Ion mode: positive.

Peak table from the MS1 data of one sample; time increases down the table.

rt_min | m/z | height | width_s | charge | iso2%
17.39 | 486.380 | 7.7e1 | 8 | - | -
17.39 | 688.648 | 7.5e1 | 5 | - | -
17.39 | 830.618 | 7.4e1 | 3 | 1 | -
17.39 | 660.459 | 6.2e1 | 4 | - | -
17.39 | 528.520 | 4.5e1 | 4 | - | -
17.40 | 726.617 | 8.4e1 | 7 | - | -
17.40 | 489.392 | 8.4e1 | 3 | - | -
17.40 | 583.576 | 7.4e1 | 3 | - | -
17.40 | 420.329 | 7.2e1 | 9 | - | -
17.40 | 399.301 | 6.9e1 | 4 | - | -
17.40 | 403.280 | 4.5e1 | 3 | - | -
17.41 | 821.562 | 1.2e2 | 4 | 1 | -
17.41 | 481.424 | 1.1e2 | 5 | - | -
17.41 | 597.587 | 8.3e1 | 6 | - | -
17.41 | 411.341 | 7.9e1 | 7 | - | -
17.41 | 704.662 | 7.7e1 | 4 | - | -
17.41 | 786.594 | 7.6e1 | 9 | - | -
17.41 | 393.308 | 7.2e1 | 5 | - | -
17.41 | 500.394 | 6.8e1 | 5 | - | -
17.41 | 381.313 | 5.9e1 | 11 | - | -
17.41 | 542.536 | 5.8e1 | 7 | - | -
17.41 | 761.562 | 5.5e1 | 3 | - | -
17.41 | 426.378 | 5.3e1 | 4 | - | -
17.42 | 487.360 | 1.2e2 | 11 | - | -
17.42 | 581.560 | 1.1e2 | 6 | - | -
17.42 | 439.378 | 8.8e1 | 8 | - | -
17.42 | 415.290 | 8.7e1 | 4 | - | -
17.42 | 718.671 | 6.8e1 | 15 | - | -
17.42 | 383.322 | 6.2e1 | 7 | - | -
17.42 | 434.354 | 5.4e1 | 14 | - | -
17.43 | 419.316 | 1.4e2 | 26 | - | -
17.43 | 777.532 | 1.4e2 | 5 | - | -
17.43 | 676.618 | 1.2e2 | 4 | - | -
17.43 | 658.594 | 1.2e2 | 13 | - | -
17.43 | 533.446 | 1.1e2 | 3 | - | -
17.43 | 690.653 | 1.0e2 | 5 | - | -
17.43 | 450.383 | 9.6e1 | 10 | - | -
17.43 | 832.204 | 7.5e1 | 25 | - | -
17.43 | 422.356 | 7.3e1 | 12 | - | -
17.43 | 489.319 | 7.0e1 | 6 | - | -
